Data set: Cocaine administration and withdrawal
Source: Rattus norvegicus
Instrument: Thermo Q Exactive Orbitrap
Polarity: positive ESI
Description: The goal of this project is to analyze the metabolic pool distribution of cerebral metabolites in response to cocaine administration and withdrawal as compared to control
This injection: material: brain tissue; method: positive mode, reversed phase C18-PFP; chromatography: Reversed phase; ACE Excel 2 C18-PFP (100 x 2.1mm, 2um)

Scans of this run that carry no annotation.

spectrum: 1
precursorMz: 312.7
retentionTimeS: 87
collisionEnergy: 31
300.8 : 100
173.0 : 75
127.1 : 59
293.7 : 46
295.0 : 30
145.2 : 24
287.6 : 23
291.3 : 21
297.1 : 10
288.2 : 9
279.4 : 9
220.3 : 8
249.2 : 6
306.6 : 6
267.2 : 5
174.1 : 5
128.2 : 4
101.1 : 3
306.0 : 3
281.5 : 3
213.4 : 3
205.0 : 3
211.0 : 3
268.1 : 2
285.6 : 2
303.2 : 2
265.2 : 2
266.3 : 2
END

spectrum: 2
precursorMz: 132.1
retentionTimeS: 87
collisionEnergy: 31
86.1 : 100
END

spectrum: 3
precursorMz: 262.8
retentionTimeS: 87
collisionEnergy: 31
132.1 : 100
230.8 : 68
244.0 : 55
172.9 : 28
245.2 : 26
187.1 : 20
131.0 : 15
216.5 : 14
234.4 : 12
174.2 : 12
86.0 : 11
217.2 : 11
235.3 : 8
226.1 : 7
231.9 : 7
202.4 : 7
248.8 : 7
254.4 : 7
148.2 : 6
218.1 : 6
113.2 : 6
233.4 : 6
145.2 : 6
219.1 : 5
204.5 : 4
118.2 : 4
201.3 : 4
215.2 : 3
239.5 : 3
144.3 : 3
175.2 : 3
255.2 : 3
211.1 : 3
185.0 : 3
188.2 : 2
199.3 : 2
END

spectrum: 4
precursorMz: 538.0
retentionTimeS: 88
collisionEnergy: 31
245.1 : 100
406.8 : 38
529.0 : 12
406.0 : 7
END

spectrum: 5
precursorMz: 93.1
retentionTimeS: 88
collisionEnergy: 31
65.2 : 100
END

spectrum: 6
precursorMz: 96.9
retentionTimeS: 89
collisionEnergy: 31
69.1 : 100
78.7 : 22
55.1 : 17
END

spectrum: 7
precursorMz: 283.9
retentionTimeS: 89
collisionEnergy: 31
152.2 : 100
END

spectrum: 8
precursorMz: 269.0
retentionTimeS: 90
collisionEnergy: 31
137.2 : 100
END

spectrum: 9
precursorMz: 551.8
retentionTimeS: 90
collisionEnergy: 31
284.0 : 100
543.0 : 17
450.6 : 7
530.0 : 4
442.0 : 4
543.9 : 3
END

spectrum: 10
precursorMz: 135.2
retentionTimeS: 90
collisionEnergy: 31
89.1 : 100
END

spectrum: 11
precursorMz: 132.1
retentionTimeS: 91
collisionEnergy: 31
86.1 : 100
END

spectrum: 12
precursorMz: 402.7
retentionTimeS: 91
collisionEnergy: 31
271.2 : 100
392.7 : 56
385.2 : 34
329.2 : 25
393.4 : 21
269.1 : 16
314.2 : 15
358.3 : 14
209.2 : 12
341.3 : 12
272.1 : 11
349.3 : 11
316.2 : 10
345.2 : 10
315.2 : 9
344.2 : 9
386.3 : 8
384.2 : 7
374.2 : 7
330.1 : 7
369.7 : 7
323.8 : 6
359.6 : 6
339.9 : 6
331.3 : 5
247.4 : 5
297.1 : 4
258.3 : 4
253.1 : 4
325.2 : 4
143.3 : 4
278.7 : 4
274.3 : 3
284.8 : 3
223.2 : 3
357.2 : 3
END

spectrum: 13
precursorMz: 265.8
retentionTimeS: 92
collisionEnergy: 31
191.0 : 100
219.0 : 38
250.9 : 37
132.2 : 30
192.1 : 26
234.0 : 24
247.1 : 19
176.0 : 18
150.0 : 16
248.0 : 12
220.1 : 12
190.1 : 11
135.2 : 7
233.3 : 6
221.1 : 6
122.1 : 5
131.1 : 4
180.1 : 4
249.1 : 4
218.4 : 3
237.2 : 3
202.2 : 3
207.1 : 3
144.1 : 3
229.1 : 3
206.1 : 3
210.2 : 2
238.0 : 2
201.3 : 2
END

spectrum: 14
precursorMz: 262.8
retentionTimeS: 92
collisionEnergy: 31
216.0 : 100
231.1 : 76
244.0 : 61
187.0 : 52
132.1 : 50
245.2 : 40
217.1 : 34
173.0 : 33
219.2 : 19
218.1 : 15
174.0 : 14
230.4 : 14
204.2 : 14
172.3 : 13
234.3 : 13
220.0 : 12
233.4 : 12
209.6 : 11
158.0 : 10
226.2 : 10
190.1 : 9
221.0 : 9
235.2 : 9
202.2 : 9
205.1 : 8
131.0 : 8
128.1 : 8
253.9 : 8
148.3 : 8
185.1 : 7
135.1 : 7
159.1 : 7
256.9 : 7
203.1 : 7
231.8 : 7
188.2 : 6
END

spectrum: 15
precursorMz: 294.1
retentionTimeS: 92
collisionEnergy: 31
276.2 : 100
END

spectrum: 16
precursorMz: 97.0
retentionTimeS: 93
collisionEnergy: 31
69.2 : 100
79.1 : 38
55.2 : 34
66.9 : 13
56.3 : 8
END

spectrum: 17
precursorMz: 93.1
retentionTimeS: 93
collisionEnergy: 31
75.1 : 100
57.1 : 12
END

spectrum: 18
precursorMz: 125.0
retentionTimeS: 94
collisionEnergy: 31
107.1 : 100
69.1 : 68
97.2 : 49
81.1 : 40
82.2 : 36
125.2 : 28
96.1 : 24
106.1 : 16
68.2 : 15
57.2 : 9
95.4 : 9
108.2 : 8
94.7 : 7
79.3 : 7
67.5 : 7
83.1 : 5
109.2 : 4
97.9 : 3
93.1 : 2
116.2 : 2
103.3 : 2
END

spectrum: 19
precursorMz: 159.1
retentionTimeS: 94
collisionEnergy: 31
99.2 : 100
100.1 : 65
141.0 : 19
117.1 : 12
END

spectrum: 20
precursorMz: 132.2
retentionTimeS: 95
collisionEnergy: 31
86.1 : 100
END

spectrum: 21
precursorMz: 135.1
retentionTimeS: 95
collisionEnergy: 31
89.1 : 100
107.1 : 3
117.1 : 2
END

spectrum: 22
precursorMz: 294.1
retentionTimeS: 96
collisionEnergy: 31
276.2 : 100
END

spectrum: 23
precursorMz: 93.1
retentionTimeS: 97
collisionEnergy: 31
75.1 : 100
57.1 : 10
END

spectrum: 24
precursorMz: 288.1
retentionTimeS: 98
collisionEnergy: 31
270.1 : 100
END

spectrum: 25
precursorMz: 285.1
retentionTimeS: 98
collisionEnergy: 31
153.2 : 100
END

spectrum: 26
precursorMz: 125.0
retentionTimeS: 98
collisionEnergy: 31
107.1 : 100
69.1 : 45
97.1 : 29
125.2 : 23
81.3 : 23
82.2 : 17
68.1 : 11
96.1 : 9
108.2 : 9
79.2 : 7
106.1 : 6
83.2 : 5
95.1 : 5
93.2 : 4
80.6 : 3
57.0 : 2
67.2 : 2
END

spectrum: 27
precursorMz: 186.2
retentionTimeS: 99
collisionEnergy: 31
169.0 : 100
167.1 : 76
168.2 : 44
170.1 : 44
110.1 : 38
123.2 : 27
157.1 : 17
151.1 : 15
139.2 : 13
143.1 : 11
140.1 : 9
120.1 : 7
111.1 : 7
153.1 : 7
149.2 : 7
158.1 : 6
95.1 : 6
126.1 : 6
104.1 : 5
141.1 : 5
166.5 : 5
142.2 : 4
150.2 : 4
186.1 : 3
77.1 : 3
127.0 : 3
125.2 : 3
154.1 : 3
97.1 : 3
138.1 : 3
156.4 : 2
107.2 : 2
END

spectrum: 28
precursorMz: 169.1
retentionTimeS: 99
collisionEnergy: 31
151.0 : 100
141.2 : 20
123.1 : 10
152.1 : 9
137.1 : 9
107.2 : 6
109.2 : 3
END

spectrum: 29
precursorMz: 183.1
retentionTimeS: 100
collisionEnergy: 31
155.0 : 100
156.2 : 7
126.1 : 5
165.1 : 5
135.2 : 4
164.0 : 3
136.1 : 2
183.1 : 2
152.1 : 2
END

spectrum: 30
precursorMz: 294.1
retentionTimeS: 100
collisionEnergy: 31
276.1 : 100
END

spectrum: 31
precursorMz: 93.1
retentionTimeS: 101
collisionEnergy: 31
75.1 : 100
57.2 : 12
END

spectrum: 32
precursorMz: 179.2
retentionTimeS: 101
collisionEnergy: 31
162.1 : 100
179.1 : 16
151.1 : 11
163.2 : 10
133.1 : 10
150.0 : 6
161.2 : 6
147.0 : 6
160.2 : 4
152.0 : 3
134.1 : 2
132.0 : 2
END

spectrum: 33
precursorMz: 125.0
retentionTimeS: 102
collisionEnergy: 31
107.0 : 100
69.2 : 33
97.2 : 21
125.2 : 15
81.3 : 14
82.2 : 9
96.1 : 8
83.2 : 5
106.1 : 5
108.1 : 5
68.2 : 5
57.1 : 4
93.1 : 3
95.1 : 3
79.2 : 3
67.3 : 2
END

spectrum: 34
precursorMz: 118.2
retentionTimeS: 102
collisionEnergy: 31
72.1 : 100
100.1 : 3
END

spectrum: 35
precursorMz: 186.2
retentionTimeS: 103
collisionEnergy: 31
169.0 : 100
167.1 : 44
168.2 : 44
170.0 : 38
110.2 : 27
123.2 : 24
157.1 : 13
151.2 : 12
139.1 : 11
140.2 : 9
143.2 : 6
158.2 : 6
111.2 : 5
149.1 : 5
95.0 : 4
141.1 : 4
120.1 : 4
126.1 : 4
138.0 : 3
150.5 : 3
104.1 : 3
142.3 : 3
77.2 : 3
154.1 : 3
153.1 : 2
125.1 : 2
159.1 : 2
END

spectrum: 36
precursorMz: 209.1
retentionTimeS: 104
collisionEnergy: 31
192.1 : 100
163.1 : 2
END

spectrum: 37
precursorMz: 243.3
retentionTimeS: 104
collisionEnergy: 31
193.3 : 100
215.3 : 15
173.3 : 10
123.2 : 5
102.1 : 3
164.7 : 2
END

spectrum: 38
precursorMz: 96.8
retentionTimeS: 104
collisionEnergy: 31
79.1 : 100
69.2 : 86
68.5 : 33
55.3 : 32
END

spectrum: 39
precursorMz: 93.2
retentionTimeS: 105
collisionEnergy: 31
75.1 : 100
57.2 : 10
END

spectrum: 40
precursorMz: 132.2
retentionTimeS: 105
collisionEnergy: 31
86.2 : 100
END
